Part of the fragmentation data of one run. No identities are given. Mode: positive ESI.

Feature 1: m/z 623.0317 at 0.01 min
• 540.0032 / 100
• 623.0312 / 88
• 477.9843 / 41
• 558.0140 / 33
• 393.9616 / 27
• 475.9886 / 27
• 455.9825 / 22
• 413.9684 / 16
• 331.9410 / 14
• 415.9646 / 14
• 541.0062 / 10
• 351.9484 / 10
• 289.9281 / 10
• 457.9773 / 6
• 287.9326 / 5
• 269.9201 / 5
• 353.9447 / 5
• 291.9245 / 5
• 329.9455 / 5
• 125.9582 / 5
• 290.9122 / 5
• 478.9808 / 5
• 274.9160 / 4
• 373.9550 / 4
• 311.9342 / 4
• 333.9372 / 4
• 559.0168 / 4
• 395.9588 / 4

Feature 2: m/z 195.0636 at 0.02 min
• 138.0344 / 100
• 110.0349 / 27
• 195.0632 / 25
• 132.9254 / 19
• 150.9396 / 17
• 123.0093 / 15
• 139.0372 / 8
• 109.0028 / 6
• 72.8937 / 6
• 83.0192 / 5
• 154.0433 / 5
• 70.9130 / 5
• 142.9237 / 5
• 124.0801 / 5
• 155.9451 / 4
• 98.0214 / 4
• 153.0359 / 4
• 70.0210 / 3
• 169.1062 / 3
• 168.9526 / 3
• 173.9592 / 2
• 111.9479 / 2
• 69.0013 / 2
• 90.9069 / 2
• 137.0386 / 2
• 124.0101 / 2
• 81.0046 / 2
• 141.1082 / 2

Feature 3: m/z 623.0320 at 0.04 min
• 540.0034 / 100
• 623.0315 / 91
• 477.9842 / 42
• 558.0142 / 34
• 393.9619 / 28
• 475.9886 / 25
• 455.9809 / 20
• 413.9692 / 16
• 415.9647 / 15
• 331.9415 / 14
• 541.0062 / 11
• 351.9497 / 9
• 289.9279 / 9
• 457.9778 / 7
• 290.9128 / 6
• 269.9199 / 5
• 291.9229 / 5
• 333.9375 / 5
• 329.9447 / 5
• 353.9452 / 5
• 287.9321 / 5
• 395.9578 / 5
• 478.9842 / 4
• 311.9333 / 4
• 373.9552 / 4
• 125.9582 / 4
• 274.9169 / 4
• 352.9328 / 4

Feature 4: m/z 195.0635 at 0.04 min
• 138.0349 / 100
• 110.0349 / 32
• 150.9389 / 28
• 195.0636 / 25
• 132.9259 / 23
• 123.0093 / 23
• 83.0188 / 11
• 154.0435 / 10
• 72.8933 / 8
• 139.0374 / 6
• 98.0217 / 6
• 124.0784 / 5
• 109.0040 / 4
• 70.0215 / 4
• 155.9457 / 4
• 142.9236 / 3
• 114.9135 / 3
• 111.9485 / 3
• 173.9609 / 3
• 68.9999 / 3
• 169.1053 / 3
• 70.9144 / 3
• 90.9083 / 3
• 111.0189 / 2
• 168.9516 / 2
• 130.9283 / 2
• 153.0383 / 2
• 81.0030 / 2

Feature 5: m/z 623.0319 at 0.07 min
• 540.0034 / 100
• 623.0314 / 92
• 477.9846 / 40
• 558.0148 / 34
• 393.9619 / 27
• 475.9891 / 23
• 455.9823 / 23
• 413.9701 / 17
• 331.9415 / 14
• 415.9648 / 14
• 351.9486 / 11
• 289.9280 / 10
• 541.0063 / 9
• 457.9780 / 7
• 353.9457 / 6
• 290.9136 / 5
• 311.9348 / 5
• 269.9207 / 5
• 287.9321 / 5
• 395.9601 / 5
• 373.9560 / 5
• 333.9356 / 5
• 329.9450 / 5
• 125.9578 / 4
• 291.9226 / 4
• 478.9831 / 4
• 349.9550 / 4
• 309.9391 / 4

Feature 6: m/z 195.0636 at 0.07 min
• 138.0349 / 100
• 110.0356 / 27
• 195.0632 / 26
• 150.9391 / 26
• 132.9254 / 20
• 123.0089 / 19
• 83.0191 / 10
• 154.0436 / 9
• 98.0214 / 7
• 70.0211 / 6
• 72.8942 / 6
• 109.0021 / 5
• 124.0781 / 5
• 139.0372 / 4
• 70.9139 / 4
• 155.9441 / 3
• 142.9223 / 3
• 173.9571 / 2
• 168.9511 / 2
• 148.9452 / 2
• 169.1044 / 2
• 111.0197 / 2
• 108.9208 / 2
• 130.9302 / 2
• 100.0374 / 2
• 111.0354 / 2
• 114.9141 / 2
• 72.0370 / 1

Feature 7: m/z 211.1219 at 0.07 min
• 154.0450 / 100
• 138.0957 / 74
• 70.0206 / 72
• 211.1225 / 61
• 114.0564 / 43
• 98.0215 / 41
• 183.1231 / 31
• 86.0553 / 20
• 132.9266 / 20
• 150.9402 / 19
• 155.1244 / 15
• 126.0448 / 12
• 139.1009 / 11
• 111.9911 / 11
• 72.0022 / 11
• 155.0493 / 10
• 148.9452 / 9
• 153.0366 / 8
• 209.1049 / 8
• 195.0637 / 8
• 137.0399 / 8
• 142.9229 / 7
• 112.9547 / 7
• 127.0530 / 7
• 109.0404 / 6
• 130.9310 / 6

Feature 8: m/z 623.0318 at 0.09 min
• 540.0037 / 100
• 623.0313 / 88
• 477.9852 / 39
• 558.0145 / 33
• 475.9886 / 25
• 393.9617 / 24
• 455.9814 / 22
• 413.9694 / 16
• 331.9412 / 15
• 415.9655 / 14
• 351.9491 / 11
• 541.0052 / 10
• 289.9281 / 9
• 287.9327 / 6
• 269.9197 / 6
• 457.9774 / 6
• 373.9535 / 5
• 353.9440 / 5
• 329.9449 / 5
• 125.9579 / 4
• 333.9359 / 4
• 478.9811 / 4
• 395.9581 / 4
• 311.9336 / 4
• 290.9136 / 4
• 291.9246 / 4
• 274.9144 / 4
• 352.9350 / 4

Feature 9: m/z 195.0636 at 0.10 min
• 138.0348 / 100
• 110.0354 / 25
• 195.0637 / 24
• 132.9252 / 19
• 123.0089 / 16
• 150.9391 / 13
• 154.0441 / 8
• 83.0194 / 7
• 72.8932 / 7
• 139.0375 / 6
• 70.9142 / 5
• 142.9240 / 5
• 70.0212 / 5
• 98.0214 / 4
• 109.0041 / 4
• 124.0787 / 4
• 155.9456 / 3
• 168.9527 / 3
• 97.0025 / 2
• 111.0191 / 2
• 148.9409 / 2
• 153.0363 / 2
• 169.1071 / 2
• 114.9123 / 2
• 124.0127 / 2
• 82.0105 / 1
• 141.1096 / 1
• 155.0489 / 1

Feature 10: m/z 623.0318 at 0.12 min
• 540.0034 / 100
• 623.0316 / 87
• 477.9845 / 40
• 558.0151 / 33
• 393.9616 / 28
• 475.9892 / 26
• 455.9818 / 22
• 413.9692 / 17
• 331.9415 / 15
• 415.9656 / 14
• 541.0052 / 11
• 351.9494 / 10
• 289.9278 / 9
• 290.9123 / 7
• 457.9774 / 7
• 373.9530 / 6
• 287.9328 / 6
• 329.9463 / 6
• 269.9206 / 6
• 291.9236 / 5
• 125.9586 / 5
• 311.9350 / 5
• 391.9660 / 5
• 353.9438 / 4
• 274.9162 / 4
• 333.9365 / 4
• 349.9529 / 4
• 411.9737 / 4

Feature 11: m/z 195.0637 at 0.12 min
• 138.0345 / 100
• 195.0633 / 24
• 110.0350 / 23
• 123.0093 / 19
• 150.9394 / 18
• 132.9263 / 15
• 83.0190 / 9
• 154.0453 / 9
• 98.0214 / 8
• 142.9236 / 8
• 109.0039 / 7
• 70.0210 / 7
• 72.8936 / 6
• 139.0368 / 5
• 124.0784 / 4
• 70.9141 / 4
• 69.0009 / 4
• 90.9070 / 3
• 114.9127 / 3
• 111.9484 / 3
• 169.1062 / 3
• 168.9531 / 2
• 98.9378 / 2
• 173.9590 / 2
• 155.9473 / 2
• 111.0187 / 2
• 130.9294 / 1
• 153.0341 / 1

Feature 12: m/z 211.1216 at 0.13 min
• 154.0452 / 100
• 211.1205 / 79
• 70.0210 / 67
• 138.0962 / 67
• 98.0209 / 47
• 183.1232 / 46
• 114.0572 / 35
• 132.9253 / 18
• 153.0369 / 17
• 166.0941 / 15
• 72.0010 / 13
• 155.1243 / 12
• 86.0550 / 12
• 110.0262 / 10
• 126.0436 / 10
• 150.9400 / 10
• 127.0547 / 9
• 111.9902 / 8
• 130.9297 / 8
• 194.0949 / 7
• 155.0484 / 7
• 195.0631 / 7
• 99.0261 / 6
• 166.9556 / 6
• 139.0958 / 6
• 82.0263 / 5

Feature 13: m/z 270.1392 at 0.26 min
• 211.0853 / 100
• 141.0350 / 24
• 165.0746 / 24
• 183.0872 / 18
• 270.1393 / 12
• 210.1008 / 9
• 212.0885 / 8
• 120.0471 / 6
• 98.0218 / 6
• 86.0198 / 5
• 164.0911 / 3
• 123.0211 / 3
• 253.1095 / 2
• 166.0783 / 2
• 110.0347 / 2
• 142.0379 / 2
• 170.0414 / 2
• 156.0489 / 2
• 182.1019 / 1
• 236.0825 / 1
• 153.0360 / 1
• 97.0381 / 1
• 148.0451 / 1
• 70.0208 / 1
• 184.0899 / 1

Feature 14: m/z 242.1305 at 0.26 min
• 141.0346 / 100
• 225.1021 / 63
• 170.0405 / 30
• 98.9371 / 23
• 86.0193 / 19
• 84.0398 / 16
• 116.9515 / 12
• 197.1036 / 11
• 226.1044 / 7
• 142.0378 / 7
• 169.0316 / 7
• 155.0525 / 6
• 185.0669 / 6
• 139.0547 / 5
• 134.0634 / 4
• 151.0945 / 4
• 179.0925 / 4
• 110.0344 / 4
• 112.0399 / 3
• 129.0699 / 3
• 113.0351 / 3
• 134.9647 / 3
• 127.0530 / 3
• 242.1335 / 3
• 70.0219 / 2
• 84.0039 / 2
• 98.0198 / 2
• 157.0684 / 2

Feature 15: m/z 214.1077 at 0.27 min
• 155.0519 / 100
• 136.0301 / 95
• 137.0145 / 79
• 127.0533 / 69
• 98.0219 / 68
• 150.9395 / 47
• 132.9251 / 44
• 84.9994 / 36
• 142.9224 / 16
• 119.0018 / 14
• 214.1061 / 12
• 112.9995 / 11
• 72.8934 / 9
• 109.9989 / 9
• 98.9380 / 9
• 156.0563 / 8
• 99.0251 / 7
• 84.0392 / 6
• 116.9506 / 6
• 86.0201 / 6
• 114.9118 / 6
• 155.9448 / 6
• 109.0400 / 5
• 154.0707 / 5
• 138.0179 / 5
• 84.0032 / 5
• 197.0796 / 5
• 148.9441 / 4

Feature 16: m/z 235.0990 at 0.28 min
• 110.0353 / 100
• 235.0988 / 34
• 162.0743 / 14
• 98.9375 / 12
• 82.0113 / 11
• 83.0190 / 7
• 116.9510 / 7
• 217.0871 / 7
• 154.0443 / 6
• 93.0051 / 6
• 207.1009 / 5
• 70.0212 / 5
• 121.0048 / 4
• 111.0380 / 4
• 166.0341 / 4
• 149.0408 / 3
• 81.0031 / 3
• 132.9256 / 3
• 138.0356 / 3
• 121.0414 / 2
• 95.0206 / 2
• 134.9650 / 2
• 148.9434 / 2
• 137.0395 / 2
• 155.0521 / 2
• 150.9399 / 2
• 153.0352 / 2
• 152.9775 / 1

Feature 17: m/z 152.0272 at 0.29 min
• 134.9982 / 100
• 109.9990 / 51
• 152.0268 / 27
• 106.9985 / 10
• 79.9823 / 6
• 136.0005 / 6
• 134.0143 / 6
• 128.0125 / 5
• 92.9693 / 5
• 109.0145 / 5
• 81.9988 / 4
• 60.9656 / 1
• 86.9857 / 1

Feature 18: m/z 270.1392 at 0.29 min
• 211.0855 / 100
• 141.0350 / 23
• 165.0746 / 22
• 183.0872 / 16
• 270.1382 / 11
• 210.1010 / 9
• 212.0883 / 6
• 98.0221 / 5
• 110.0354 / 5
• 136.0304 / 5
• 120.0461 / 5
• 137.0140 / 3
• 86.0195 / 3
• 164.0900 / 2
• 98.9381 / 2
• 123.0204 / 2
• 156.0476 / 2
• 148.9413 / 2
• 166.0765 / 1
• 170.0422 / 1
• 192.0882 / 1
• 169.0340 / 1
• 193.0721 / 1
• 142.0382 / 1

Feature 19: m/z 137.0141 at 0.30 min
• 119.0008 / 100
• 137.0137 / 38
• 109.9991 / 25
• 91.9852 / 17
• 94.0012 / 12
• 81.9983 / 7
• 120.0040 / 6
• 109.0147 / 5
• 91.0136 / 5
• 107.0116 / 2
• 66.9849 / 2
• 119.9857 / 2
• 92.9693 / 1
• 64.9930 / 1

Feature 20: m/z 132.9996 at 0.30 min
• 119.0006 / 100
• 91.9846 / 26
• 94.0009 / 14
• 86.0561 / 14
• 72.8935 / 11
• 91.0141 / 8
• 64.9683 / 4

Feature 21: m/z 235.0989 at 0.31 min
• 110.0353 / 100
• 235.0987 / 35
• 162.0743 / 14
• 82.0111 / 10
• 83.0192 / 7
• 93.0056 / 7
• 217.0866 / 7
• 207.1008 / 6
• 154.0440 / 5
• 70.0211 / 5
• 121.0054 / 4
• 111.0380 / 4
• 81.0033 / 4
• 166.0333 / 4
• 149.0409 / 3
• 137.0388 / 3
• 138.0343 / 3
• 98.9371 / 2
• 190.0726 / 2
• 121.0419 / 2
• 98.0216 / 1
• 123.0218 / 1
• 95.0216 / 1
• 125.0373 / 1
• 153.0366 / 1
• 218.0702 / 1
• 163.0772 / 1
• 189.0883 / 1

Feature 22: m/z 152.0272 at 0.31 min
• 134.9982 / 100
• 109.9991 / 61
• 152.0275 / 33
• 106.9991 / 11
• 128.0130 / 11
• 92.9692 / 7
• 136.0006 / 7
• 81.9992 / 6
• 134.0130 / 5
• 79.9826 / 4
• 110.9987 / 4
• 109.0134 / 4
• 106.0269 / 2
• 70.8991 / 2
• 80.9671 / 2
• 129.0162 / 1
• 86.9827 / 1

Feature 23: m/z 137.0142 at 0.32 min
• 119.0005 / 100
• 137.0140 / 42
• 109.9989 / 31
• 91.9850 / 23
• 81.9984 / 8
• 94.0008 / 8
• 107.0123 / 8
• 91.0143 / 7
• 120.0042 / 5
• 109.0145 / 5
• 119.9859 / 4
• 66.9841 / 2
• 64.9674 / 1
• 110.9970 / 1
• 117.0234 / 1
• 95.0053 / 1

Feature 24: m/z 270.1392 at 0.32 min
• 211.0852 / 100
• 137.0140 / 44
• 141.0356 / 23
• 110.0352 / 19
• 165.0743 / 19
• 183.0879 / 10
• 270.1391 / 9
• 136.0294 / 7
• 120.0464 / 7
• 212.0902 / 6
• 210.1009 / 6
• 193.0746 / 6
• 86.0190 / 5
• 98.0222 / 4
• 86.0555 / 3
• 111.0392 / 3
• 93.0054 / 3
• 123.0222 / 3
• 132.0691 / 3
• 98.9362 / 2
• 165.0413 / 2
• 166.0781 / 2
• 164.0895 / 2
• 119.0016 / 2
• 116.9503 / 2
• 221.0824 / 2
• 138.0180 / 2
• 142.0379 / 2

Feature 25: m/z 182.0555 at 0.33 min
• 91.0148 / 100
• 119.0147 / 45
• 136.0433 / 37
• 95.0105 / 33
• 123.0100 / 24
• 107.0123 / 18
• 118.0305 / 8
• 86.0194 / 7
• 98.9379 / 5
• 92.0177 / 5
• 76.9958 / 4
• 147.0123 / 4
• 120.0184 / 4
• 117.0223 / 4
• 84.0413 / 3
• 68.0048 / 3
• 64.9941 / 3
• 105.0086 / 3
• 103.0158 / 3
• 116.9513 / 3
• 137.0497 / 3
• 108.0166 / 3
• 109.0283 / 3
• 96.0155 / 2
• 124.0137 / 2
• 94.0011 / 2
• 110.0356 / 2
• 110.9674 / 2

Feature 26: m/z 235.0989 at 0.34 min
• 110.0353 / 100
• 235.0987 / 31
• 162.0742 / 13
• 82.0110 / 10
• 83.0191 / 7
• 217.0858 / 7
• 93.0054 / 6
• 154.0443 / 5
• 70.0210 / 5
• 207.1010 / 5
• 121.0057 / 4
• 111.0383 / 4
• 166.0332 / 3
• 81.0029 / 3
• 149.0405 / 3
• 137.0393 / 3
• 95.0212 / 2
• 138.0349 / 2
• 98.0215 / 1
• 189.0880 / 1
• 125.0369 / 1
• 123.0215 / 1
• 190.0727 / 1
• 148.0200 / 1
• 218.0718 / 1
• 98.9377 / 1
• 121.0419 / 1

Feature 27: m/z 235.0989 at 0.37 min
• 110.0353 / 100
• 235.0980 / 37
• 162.0746 / 15
• 155.0526 / 13
• 93.0048 / 9
• 207.1010 / 8
• 83.0193 / 8
• 82.0112 / 7
• 98.9368 / 6
• 70.0212 / 6
• 154.0440 / 6
• 217.0844 / 6
• 132.9270 / 5
• 166.0332 / 5
• 121.0056 / 5
• 149.0422 / 4
• 111.0392 / 4
• 81.0024 / 3
• 137.0386 / 3
• 150.9404 / 3
• 138.0351 / 3
• 153.0368 / 2
• 218.0701 / 2
• 134.9648 / 2
• 190.0714 / 2
• 116.9500 / 2
• 127.0521 / 2
• 123.0223 / 2

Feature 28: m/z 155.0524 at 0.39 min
• 70.0210 / 100
• 155.0523 / 87
• 82.0239 / 63
• 127.0535 / 46
• 84.9989 / 21
• 99.0538 / 13
• 98.0216 / 8
• 83.0304 / 8
• 114.0064 / 5
• 80.0073 / 5
• 110.0249 / 5
• 72.8934 / 5
• 128.0557 / 4
• 153.0363 / 4
• 71.0256 / 2
• 66.9978 / 2
• 97.0382 / 2
• 68.0056 / 2
• 109.0406 / 2
• 100.0388 / 2
• 125.0376 / 1
• 138.0237 / 1
• 80.9931 / 1
• 150.9381 / 1

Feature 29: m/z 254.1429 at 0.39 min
• 195.0887 / 100
• 167.0904 / 35
• 125.0375 / 23
• 98.0219 / 11
• 196.0917 / 9
• 254.1425 / 8
• 194.1043 / 5
• 70.0209 / 4
• 122.0624 / 3
• 154.0447 / 3
• 168.0938 / 2
• 98.9377 / 2
• 166.1059 / 2
• 126.0411 / 1
• 193.0725 / 1

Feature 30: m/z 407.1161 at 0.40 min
• 98.9374 / 100
• 289.0552 / 66
• 271.0435 / 65
• 116.9513 / 41
• 253.0312 / 28
• 134.9650 / 13
• 152.9773 / 11
• 247.0413 / 9
• 290.0567 / 7
• 272.0488 / 6
• 155.0523 / 6
• 229.0272 / 5
• 201.0457 / 5
• 211.0169 / 4
• 192.0461 / 3
• 190.9973 / 3
• 193.0042 / 3
• 102.9298 / 3
• 254.0344 / 3
• 260.0797 / 3
• 148.9820 / 3
• 130.9702 / 3
• 99.9422 / 2
• 254.1438 / 2
• 345.1219 / 2
• 182.0552 / 2
• 84.0409 / 2
• 170.0426 / 2

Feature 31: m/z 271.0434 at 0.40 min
• 98.9370 / 100
• 116.9507 / 52
• 226.9903 / 31
• 245.0008 / 25
• 110.0359 / 25
• 134.9658 / 19
• 211.1221 / 17
• 243.0220 / 16
• 150.9385 / 13
• 152.9768 / 12
• 137.0339 / 12
• 195.0612 / 11
• 136.0415 / 10
• 225.0094 / 10
• 129.0690 / 10
• 132.9261 / 10
• 70.0203 / 9
• 247.0428 / 9
• 211.0852 / 8
• 84.0394 / 8
• 138.0363 / 6
• 229.0291 / 6
• 183.1231 / 6
• 240.9688 / 5
• 91.0159 / 5
• 109.0375 / 5
• 211.9791 / 5
• 100.9345 / 5

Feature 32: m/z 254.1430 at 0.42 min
• 195.0888 / 100
• 167.0904 / 38
• 125.0375 / 28
• 98.0220 / 15
• 196.0918 / 9
• 254.1430 / 6
• 70.0210 / 6
• 194.1039 / 6
• 122.0625 / 4
• 154.0442 / 3
• 168.0933 / 3
• 110.0355 / 2
• 126.0409 / 2
• 197.1018 / 2
• 98.9376 / 2
• 193.0729 / 1
• 166.1068 / 1
• 97.0380 / 1
• 169.1059 / 1
• 99.0278 / 1

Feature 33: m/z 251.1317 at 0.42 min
• 110.0351 / 100
• 195.0887 / 92
• 178.1077 / 30
• 167.0905 / 30
• 125.0375 / 23
• 98.0216 / 13
• 251.1306 / 12
• 82.0108 / 7
• 166.0339 / 6
• 223.1352 / 6
• 194.1038 / 6
• 93.0051 / 6
• 83.0186 / 5
• 95.0219 / 5
• 98.9373 / 5
• 122.0625 / 5
• 234.1042 / 4
• 111.0379 / 4
• 86.0559 / 4
• 196.0925 / 4
• 154.0437 / 3
• 130.9690 / 3
• 190.1096 / 3
• 81.0029 / 3
• 70.0211 / 3
• 179.1121 / 3
• 120.0468 / 3
• 121.0064 / 2

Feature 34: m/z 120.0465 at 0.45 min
• 103.0166 / 100
• 91.0146 / 80
• 76.9961 / 53
• 104.0202 / 26
• 105.0077 / 23
• 120.0473 / 22
• 102.0085 / 18
• 118.0288 / 16
• 95.0114 / 15
• 64.9935 / 8
• 117.0227 / 6
• 92.0189 / 6
• 80.9928 / 5
• 93.0319 / 5
• 96.0134 / 5
• 77.9974 / 5

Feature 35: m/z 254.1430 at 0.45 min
• 195.0885 / 100
• 167.0904 / 33
• 125.0374 / 24
• 98.0219 / 14
• 196.0919 / 8
• 254.1420 / 6
• 70.0210 / 5
• 169.1066 / 4
• 194.1045 / 4
• 197.1040 / 4
• 168.0938 / 3
• 122.0623 / 3
• 154.0439 / 3
• 110.0348 / 3
• 166.1064 / 2
• 152.0775 / 1
• 124.0780 / 1
• 111.0379 / 1
• 153.0373 / 1
• 237.1133 / 1

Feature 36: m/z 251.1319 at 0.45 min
• 110.0352 / 100
• 195.0890 / 94
• 167.0903 / 34
• 120.0469 / 29
• 178.1075 / 26
• 125.0370 / 26
• 251.1318 / 13
• 98.0219 / 11
• 166.0321 / 8
• 93.0057 / 7
• 83.0192 / 6
• 86.0548 / 6
• 70.0211 / 5
• 234.1043 / 5
• 122.0617 / 5
• 196.0932 / 5
• 166.0578 / 4
• 95.0215 / 4
• 82.0108 / 4
• 194.1044 / 4
• 111.0381 / 3
• 223.1333 / 3
• 190.1106 / 3
• 81.0027 / 3
• 179.1118 / 3
• 168.0924 / 3
• 121.0495 / 3
• 103.0179 / 2

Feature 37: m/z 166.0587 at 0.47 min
• 103.0171 / 100
• 120.0465 / 89
• 91.0149 / 11
• 93.0309 / 9
• 104.0207 / 8
• 121.0499 / 8
• 76.9963 / 7
• 79.0123 / 6
• 95.0105 / 3
• 119.0383 / 3
• 118.0304 / 3
• 105.0079 / 3
• 102.0090 / 2
• 107.0126 / 2

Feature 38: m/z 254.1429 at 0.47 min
• 195.0888 / 100
• 167.0902 / 34
• 125.0373 / 24
• 98.0214 / 14
• 196.0914 / 7
• 254.1432 / 5
• 169.1062 / 5
• 194.1049 / 5
• 197.1036 / 4
• 154.0441 / 4
• 70.0210 / 3
• 168.0934 / 3
• 110.0354 / 2
• 122.0632 / 2
• 124.0788 / 1
• 150.9411 / 1
• 132.9249 / 1
• 152.0788 / 1
• 98.9368 / 1
• 127.0533 / 1
• 97.0384 / 1

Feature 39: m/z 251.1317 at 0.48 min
• 195.0889 / 100
• 110.0350 / 81
• 120.0461 / 44
• 167.0902 / 28
• 125.0378 / 26
• 178.1086 / 22
• 98.0221 / 15
• 251.1311 / 8
• 148.9808 / 8
• 93.0053 / 7
• 130.9691 / 6
• 95.0211 / 6
• 166.0578 / 5
• 166.0317 / 5
• 190.1088 / 5
• 98.9362 / 5
• 122.0629 / 4
• 154.0444 / 4
• 223.1336 / 4
• 111.0384 / 4
• 179.1095 / 4
• 82.0112 / 3
• 83.0197 / 3
• 103.0170 / 3
• 81.0018 / 3
• 84.0390 / 3
• 234.1047 / 3
• 196.0932 / 3

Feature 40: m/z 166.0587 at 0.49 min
• 103.0170 / 100
• 120.0465 / 91
• 91.0147 / 11
• 93.0306 / 8
• 121.0499 / 8
• 104.0206 / 7
• 76.9961 / 6
• 79.0122 / 5
• 105.0077 / 3
• 95.0106 / 3
• 118.0302 / 3
• 119.0380 / 3
• 102.0092 / 2
• 107.0130 / 1

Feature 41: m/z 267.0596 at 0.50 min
• 120.0465 / 100
• 98.9375 / 48
• 116.9511 / 17
• 100.0378 / 16
• 166.0594 / 13
• 103.0175 / 11
• 176.0297 / 8
• 121.0510 / 6
• 203.0562 / 5
• 169.0700 / 5
• 136.0441 / 4
• 131.0182 / 4
• 107.0118 / 4
• 110.0355 / 4
• 267.0589 / 3
• 134.9660 / 3
• 152.9774 / 3
• 125.0367 / 3
• 181.0038 / 3
• 211.0859 / 3
• 149.0298 / 2
• 132.9252 / 2
• 162.9919 / 2
• 164.9578 / 2
• 167.0524 / 2
• 226.9902 / 2
• 112.0495 / 2
• 255.0484 / 2

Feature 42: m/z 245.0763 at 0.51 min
• 181.0716 / 100
• 125.0374 / 41
• 120.0470 / 20
• 153.0724 / 11
• 182.0738 / 9
• 70.0210 / 7
• 154.0445 / 7
• 153.0363 / 4
• 98.9365 / 3
• 103.0173 / 3
• 84.0030 / 2
• 116.9491 / 2
• 126.0421 / 2
• 110.0356 / 2
• 98.0214 / 2
• 169.0681 / 2
• 172.0827 / 2
• 141.0686 / 1
• 137.0389 / 1
• 118.9806 / 1
• 86.0556 / 1
• 114.0198 / 1
• 84.0405 / 1
• 111.9900 / 1

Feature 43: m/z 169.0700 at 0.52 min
• 70.0210 / 100
• 169.0694 / 47
• 98.0215 / 36
• 104.0208 / 36
• 96.0427 / 34
• 121.0488 / 28
• 72.0005 / 18
• 120.0447 / 13
• 71.0245 / 11
• 141.0713 / 11
• 154.0471 / 9
• 103.0150 / 8
• 124.0430 / 7
• 134.0273 / 7
• 93.0310 / 5
• 152.0421 / 4
• 85.9049 / 4
• 153.0368 / 4
• 128.0374 / 4
• 115.0192 / 4
• 76.9957 / 4
• 125.0713 / 4
• 80.0094 / 3
• 99.0247 / 3
• 97.0023 / 3
• 83.0190 / 3
• 96.0066 / 3

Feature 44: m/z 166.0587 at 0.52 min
• 103.0169 / 100
• 120.0463 / 85
• 104.0200 / 10
• 91.0141 / 10
• 70.0212 / 8
• 93.0311 / 7
• 123.0573 / 6
• 98.0214 / 5
• 79.0117 / 5
• 76.9968 / 5
• 121.0481 / 4
• 102.0108 / 4
• 118.0319 / 4
• 119.0380 / 3
• 95.0183 / 3
• 94.0262 / 2
• 72.0015 / 2
• 139.0934 / 2
• 80.0061 / 2
• 92.0192 / 2
• 109.0402 / 2
• 105.0070 / 2
• 85.9842 / 1
• 125.0081 / 1

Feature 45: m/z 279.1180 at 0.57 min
• 136.0431 / 100
• 98.9374 / 89
• 119.0145 / 34
• 116.9505 / 33
• 91.0143 / 29
• 116.0353 / 28
• 134.9648 / 15
• 70.0226 / 9
• 191.0603 / 9
• 117.0353 / 7
• 176.9841 / 6
• 194.9953 / 6
• 155.0557 / 6
• 152.9770 / 6
• 158.9722 / 5
• 218.0858 / 4
• 137.0466 / 4
• 192.0648 / 4
• 105.0330 / 4
• 129.0681 / 3
• 179.0592 / 3
• 92.0186 / 3
• 204.0717 / 3
• 118.0303 / 3
• 120.0184 / 3
• 107.0140 / 3
• 178.0511 / 3
• 233.1134 / 2

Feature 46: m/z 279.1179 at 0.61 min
• 98.9372 / 100
• 136.0442 / 54
• 116.9514 / 39
• 134.9642 / 17
• 91.0145 / 13
• 191.0603 / 12
• 119.0143 / 12
• 116.0371 / 11
• 152.9774 / 8
• 158.9683 / 7
• 155.0547 / 6
• 194.9941 / 6
• 205.0770 / 6
• 218.0867 / 5
• 176.9827 / 4
• 70.0199 / 4
• 105.0340 / 4
• 118.0385 / 4
• 203.0648 / 3
• 179.0590 / 3
• 195.0904 / 3
• 129.0375 / 3
• 204.0735 / 3
• 233.1128 / 3
• 190.0504 / 2
• 167.0932 / 2
• 107.0114 / 2
• 195.0614 / 2

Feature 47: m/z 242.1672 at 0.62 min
• 98.9375 / 100
• 225.1380 / 37
• 116.9510 / 34
• 197.1402 / 33
• 152.1134 / 32
• 141.0719 / 29
• 86.0560 / 29
• 113.0718 / 28
• 84.0395 / 26
• 84.9984 / 21
• 134.9644 / 16
• 112.9990 / 11
• 112.0407 / 9
• 170.0783 / 8
• 152.9792 / 7
• 124.0428 / 7
• 154.0443 / 6
• 114.0057 / 6
• 139.9721 / 6
• 198.1421 / 6
• 120.0461 / 6
• 136.9996 / 5
• 226.1413 / 5
• 176.9812 / 5
• 242.1648 / 4
• 118.9476 / 4
• 103.0166 / 4
• 180.1126 / 4

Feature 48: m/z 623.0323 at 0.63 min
• 540.0034 / 100
• 623.0319 / 88
• 477.9845 / 37
• 558.0142 / 32
• 393.9619 / 26
• 475.9886 / 25
• 455.9818 / 22
• 413.9693 / 17
• 415.9640 / 15
• 331.9416 / 13
• 541.0059 / 13
• 289.9285 / 10
• 351.9498 / 9
• 457.9775 / 8
• 329.9462 / 6
• 269.9208 / 6
• 290.9117 / 6
• 395.9564 / 6
• 287.9315 / 5
• 353.9471 / 5
• 333.9363 / 5
• 125.9580 / 5
• 373.9558 / 4
• 291.9229 / 4
• 274.9164 / 4
• 247.9143 / 4
• 411.9723 / 4
• 311.9323 / 4

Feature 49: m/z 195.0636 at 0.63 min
• 138.0347 / 100
• 110.0352 / 24
• 195.0632 / 24
• 132.9263 / 19
• 150.9384 / 17
• 123.0088 / 13
• 83.0194 / 10
• 72.8936 / 9
• 154.0439 / 6
• 124.0784 / 5
• 98.0216 / 5
• 139.0369 / 5
• 69.0004 / 5
• 70.0209 / 4
• 142.9226 / 4
• 70.9136 / 4
• 109.0042 / 4
• 169.1046 / 3
• 90.9082 / 3
• 111.9476 / 3
• 130.9295 / 3
• 98.9381 / 2
• 116.9511 / 2
• 148.9416 / 2
• 72.0366 / 2
• 111.0195 / 2
• 153.0378 / 2
• 81.0028 / 2

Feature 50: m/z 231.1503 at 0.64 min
• 86.0559 / 100
• 70.0221 / 26
• 98.9380 / 20
• 150.9378 / 15
• 132.9258 / 13
• 69.0272 / 8
• 125.0390 / 8
• 187.9562 / 7
• 130.9308 / 6
• 84.0377 / 5
• 120.0469 / 5

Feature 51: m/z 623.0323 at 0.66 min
• 540.0037 / 100
• 623.0319 / 89
• 477.9850 / 39
• 558.0151 / 37
• 393.9621 / 27
• 475.9884 / 24
• 455.9823 / 22
• 413.9692 / 17
• 415.9643 / 15
• 331.9416 / 14
• 351.9493 / 10
• 541.0054 / 10
• 289.9273 / 8
• 457.9785 / 6
• 269.9193 / 6
• 353.9449 / 6
• 287.9313 / 6
• 373.9532 / 5
• 311.9333 / 5
• 291.9233 / 5
• 395.9582 / 5
• 329.9466 / 5
• 333.9377 / 5
• 290.9117 / 5
• 125.9579 / 4
• 478.9829 / 4
• 309.9383 / 4
• 411.9731 / 4

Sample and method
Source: Paenibacillus
Acquired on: impact HD
Preparation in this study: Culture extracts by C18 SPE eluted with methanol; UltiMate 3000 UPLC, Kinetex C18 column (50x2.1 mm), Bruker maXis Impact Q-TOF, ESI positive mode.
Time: 96 h
Medium: BHI
Material: bacterial culture extract
Study: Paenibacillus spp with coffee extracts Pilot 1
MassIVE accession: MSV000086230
